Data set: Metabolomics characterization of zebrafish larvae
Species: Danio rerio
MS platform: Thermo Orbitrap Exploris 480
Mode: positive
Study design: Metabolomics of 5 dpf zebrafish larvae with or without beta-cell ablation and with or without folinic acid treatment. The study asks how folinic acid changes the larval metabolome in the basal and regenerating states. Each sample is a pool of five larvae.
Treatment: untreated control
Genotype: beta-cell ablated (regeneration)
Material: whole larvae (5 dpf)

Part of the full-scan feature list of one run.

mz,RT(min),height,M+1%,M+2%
462.174,2.04,1.9e5,29,-
394.262,2.04,1.3e5,-,-
590.388,2.04,7.7e4,-,-
474.216,2.04,7.4e4,-,-
232.027,2.05,7.6e4,-,-
376.216,2.06,2.4e5,23,-
318.137,2.06,1.7e5,-,-
330.246,2.06,1.5e5,24,-
233.190,2.06,1.2e5,-,-
363.240,2.06,8.4e4,-,-
342.172,2.06,7.8e4,-,-
172.072,2.07,6.1e5,6,-
249.000,2.07,4.9e5,7,10
466.176,2.07,3.6e5,21,-
449.149,2.07,3.1e5,19,-
380.247,2.07,2.7e5,18,-
278.142,2.07,2.7e5,13,-
344.243,2.07,1.3e5,-,-
169.043,2.07,1.3e5,-,-
314.106,2.07,1.2e5,-,-
266.027,2.07,8.8e4,-,-
409.331,2.07,8.6e4,-,-
259.169,2.07,7.5e4,-,-
402.158,2.08,4.1e5,22,-
276.126,2.08,3.7e5,16,-
348.184,2.08,2.3e5,-,-
354.173,2.08,2.1e5,22,-
444.242,2.08,2.1e5,22,-
274.011,2.08,1.8e5,-,-
470.257,2.08,1.5e5,33,-
304.121,2.08,1.3e5,-,-
388.143,2.09,3.8e5,22,-
383.331,2.09,3.3e5,30,-
280.158,2.09,2.6e5,-,-
376.143,2.09,2.6e5,16,-
374.200,2.09,2.1e5,22,-
374.127,2.09,2.0e5,18,-
493.259,2.09,1.1e5,-,-
393.170,2.09,9.6e4,-,-
253.086,2.11,1.9e5,18,-
458.221,2.11,9.8e4,31,-
451.165,2.12,5.2e5,20,-
346.168,2.12,3.2e5,17,-
548.325,2.12,2.7e5,31,-
264.126,2.12,2.2e5,-,-
362.200,2.12,2.0e5,19,-
334.169,2.12,1.8e5,14,-
266.142,2.12,1.3e5,-,-
372.184,2.12,1.3e5,-,-
468.192,2.12,1.1e5,-,-
466.120,2.12,1.1e5,-,-
498.213,2.12,7.8e4,-,-
537.284,2.12,7.6e4,-,-
225.091,2.12,7.6e4,-,-
219.174,2.12,7.3e4,-,-
476.231,2.13,3.0e5,28,-
366.231,2.13,1.9e5,21,-
430.262,2.13,1.4e5,30,-
816.600,2.13,9.1e4,50,-
442.226,2.13,8.7e4,-,-
85.076,2.14,5.0e5,-,-
322.168,2.14,3.6e5,15,-
124.087,2.14,3.5e5,-,-
352.215,2.14,2.9e5,17,-
392.186,2.15,2.5e5,29,-
312.217,2.15,2.2e5,19,-
330.137,2.15,2.1e5,18,-
252.126,2.15,1.5e5,-,-
353.269,2.15,1.3e5,-,-
397.141,2.15,7.4e4,-,-
350.200,2.16,4.9e5,18,-
250.111,2.16,2.2e5,11,-
253.122,2.16,1.2e5,-,-
370.145,2.16,1.1e5,-,-
350.163,2.16,7.4e4,-,-
386.163,2.18,7.1e5,22,-
284.122,2.18,3.6e5,-,-
320.153,2.18,3.6e5,14,-
260.168,2.18,3.1e5,17,-
296.194,2.18,1.0e5,-,-
430.380,2.19,5.6e5,33,9
429.373,2.19,4.3e5,-,-
341.154,2.19,3.0e5,-,-
426.195,2.19,1.6e5,27,-
360.275,2.19,1.1e5,-,-
606.413,2.19,1.0e5,54,-
325.238,2.19,1.0e5,-,-
381.146,2.19,9.9e4,-,-
323.143,2.19,9.2e4,-,-
303.136,2.19,8.6e4,-,-
340.194,2.19,8.3e4,-,-
327.253,2.19,7.6e4,-,-
85.076,2.20,6.2e5,-,-
624.447,2.20,4.3e5,39,9
306.173,2.20,4.2e5,17,-
124.087,2.20,3.2e5,-,-
272.222,2.20,2.3e5,23,-
610.432,2.20,1.3e5,42,-
278.183,2.20,8.7e4,-,-
271.227,2.20,7.8e4,-,-
